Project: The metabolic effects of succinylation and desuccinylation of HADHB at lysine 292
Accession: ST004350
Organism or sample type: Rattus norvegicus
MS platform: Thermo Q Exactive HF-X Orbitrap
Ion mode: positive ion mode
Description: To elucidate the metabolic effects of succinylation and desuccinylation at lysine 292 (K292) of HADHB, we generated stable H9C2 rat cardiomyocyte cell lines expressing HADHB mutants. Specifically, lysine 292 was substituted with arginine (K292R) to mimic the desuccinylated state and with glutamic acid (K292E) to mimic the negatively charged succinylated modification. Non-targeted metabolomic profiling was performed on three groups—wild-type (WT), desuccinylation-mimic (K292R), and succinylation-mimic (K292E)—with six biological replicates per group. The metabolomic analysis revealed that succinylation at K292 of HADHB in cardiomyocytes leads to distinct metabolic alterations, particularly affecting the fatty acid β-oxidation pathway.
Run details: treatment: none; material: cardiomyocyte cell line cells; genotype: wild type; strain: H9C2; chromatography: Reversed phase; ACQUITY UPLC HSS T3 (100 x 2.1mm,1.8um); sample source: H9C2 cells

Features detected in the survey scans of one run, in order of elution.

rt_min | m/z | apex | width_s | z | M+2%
2.35 | 118.0604 | 1.3e6 | 7 | - | -
2.35 | 103.0549 | 1.3e6 | 11 | - | -
2.35 | 99.5317 | 1.2e6 | 21 | - | -
2.35 | 251.0003 | 1.2e6 | 49 | - | -
2.35 | 155.0704 | 8.9e5 | 18 | - | -
2.36 | 91.0549 | 9.6e6 | 7 | - | -
2.36 | 256.1760 | 8.9e6 | 5 | - | -
2.36 | 141.0104 | 6.4e6 | 4 | - | -
2.36 | 567.4885 | 5.3e6 | 4 | - | -
2.36 | 280.1631 | 3.5e6 | 148 | - | -
2.36 | 244.0118 | 3.1e6 | 4 | - | -
2.36 | 331.0024 | 2.5e6 | 100 | - | -
2.36 | 143.0073 | 1.9e6 | 4 | - | -
2.36 | 196.1697 | 1.8e6 | 4 | - | -
2.36 | 82.5377 | 1.4e6 | 86 | - | -
2.36 | 445.1205 | 1.4e6 | 15 | - | -
2.36 | 110.0250 | 1.3e6 | 16 | - | -
2.36 | 944.1365 | 1.3e6 | 4 | - | -
2.36 | 159.0474 | 1.2e6 | 4 | - | -
2.36 | 224.0915 | 1.2e6 | 13 | - | -
2.36 | 241.1024 | 1.2e6 | 4 | - | -
2.36 | 144.1019 | 1.2e6 | 17 | - | -
2.36 | 184.0826 | 1.1e6 | 10 | - | -
2.36 | 155.0392 | 1.1e6 | 6 | - | -
2.36 | 102.0471 | 1.0e6 | 5 | - | -
2.36 | 96.0449 | 9.9e5 | 15 | - | -
2.36 | 371.1008 | 8.4e5 | 21 | - | -
2.38 | 273.1689 | 6.1e6 | 4 | 2 | -
2.38 | 618.8129 | 4.9e6 | 4 | - | -
2.38 | 277.1049 | 3.5e6 | 5 | - | -
2.38 | 137.0152 | 3.1e6 | 6 | - | -
2.38 | 174.0217 | 2.3e6 | 13 | - | -
2.38 | 222.0293 | 2.0e6 | 4 | - | -
2.38 | 281.1136 | 1.7e6 | 10 | - | -
2.38 | 564.2937 | 1.7e6 | 5 | - | -
2.38 | 126.0553 | 1.6e6 | 31 | - | -
2.38 | 153.0345 | 1.0e6 | 13 | - | -
2.38 | 85.5909 | 9.9e5 | 11 | - | -
2.38 | 151.0616 | 9.9e5 | 27 | - | -
2.38 | 352.3057 | 9.1e5 | 20 | - | -
2.38 | 100.0398 | 8.6e5 | 28 | - | -
2.39 | 619.0608 | 3.3e6 | 4 | - | -
2.39 | 561.2847 | 2.6e6 | 4 | - | -
2.39 | 494.7134 | 2.1e6 | 6 | 2 | -
2.39 | 196.0039 | 1.7e6 | 82 | - | -
2.39 | 85.0290 | 1.6e6 | 28 | - | -
2.39 | 320.1677 | 1.1e6 | 3 | - | -
2.39 | 127.1233 | 9.2e5 | 10 | - | -
2.40 | 561.5339 | 2.1e6 | 4 | - | -
2.40 | 150.0586 | 1.5e6 | 19 | - | -
2.40 | 176.0377 | 1.2e6 | 20 | - | -
2.40 | 394.1346 | 8.3e5 | 16 | - | -
2.41 | 261.1440 | 9.9e6 | 12 | - | -
2.41 | 676.3332 | 6.6e6 | 4 | 2 | -
2.41 | 676.0876 | 4.4e6 | 4 | 2 | -
2.41 | 365.2162 | 2.2e6 | 4 | 2 | -
2.41 | 293.1832 | 1.9e6 | 4 | - | -
2.41 | 406.1626 | 1.1e6 | 5 | - | -
2.41 | 169.9772 | 1.0e6 | 28 | - | -
2.41 | 76.0650 | 8.0e5 | 21 | - | -
2.43 | 497.2753 | 4.6e6 | 6 | 2 | -
2.43 | 513.9382 | 4.0e6 | 4 | 3 | -
2.43 | 651.0732 | 3.0e6 | 4 | 2 | -
2.43 | 650.8221 | 1.5e6 | 3 | 2 | -
2.43 | 419.3163 | 1.3e6 | 62 | - | -
2.43 | 460.7267 | 1.2e6 | 4 | - | -
2.43 | 271.1563 | 1.2e6 | 4 | - | -
2.43 | 149.0963 | 8.7e5 | 22 | - | -
2.43 | 145.1223 | 8.3e5 | 4 | - | -
2.44 | 219.0804 | 5.4e6 | 6 | - | -
2.44 | 191.0083 | 2.5e6 | 18 | - | -
2.44 | 144.0482 | 2.5e6 | 5 | - | -
2.44 | 136.0758 | 2.1e6 | 16 | - | -
2.44 | 571.7899 | 1.8e6 | 6 | - | -
2.44 | 284.6489 | 1.3e6 | 4 | - | -
2.44 | 490.7624 | 1.2e6 | 4 | - | -
2.44 | 230.1209 | 1.2e6 | 4 | - | -
2.44 | 347.1359 | 1.1e6 | 4 | - | -
2.44 | 83.0499 | 1.0e6 | 41 | - | -
2.44 | 173.9847 | 8.5e5 | 12 | - | -
2.44 | 144.0239 | 8.3e5 | 26 | - | -
2.45 | 197.1281 | 3.8e6 | 7 | - | -
2.45 | 381.5262 | 3.4e6 | 4 | 3 | -
2.45 | 901.3901 | 3.2e6 | 7 | 1 | -
2.45 | 350.2117 | 2.5e6 | 4 | - | -
2.45 | 451.2000 | 1.3e6 | 4 | - | -
2.45 | 333.5475 | 1.0e6 | 4 | - | -
2.45 | 330.0088 | 9.0e5 | 22 | - | -
2.45 | 307.5848 | 9.0e5 | 19 | - | -
2.45 | 138.0549 | 8.9e5 | 27 | - | -
2.46 | 593.2665 | 3.5e6 | 5 | 2 | -
2.46 | 226.1082 | 2.0e6 | 6 | - | -
2.46 | 148.0506 | 1.9e6 | 7 | - | -
2.46 | 508.2076 | 1.2e6 | 6 | - | -
2.46 | 184.0432 | 1.2e6 | 6 | - | -
2.46 | 244.1543 | 1.1e6 | 4 | - | -
2.48 | 307.6983 | 5.1e6 | 4 | 2 | -
2.48 | 464.1273 | 2.7e6 | 5 | - | -
2.48 | 241.1725 | 2.2e6 | 4 | 2 | -
2.48 | 172.9567 | 1.9e6 | 59 | - | -
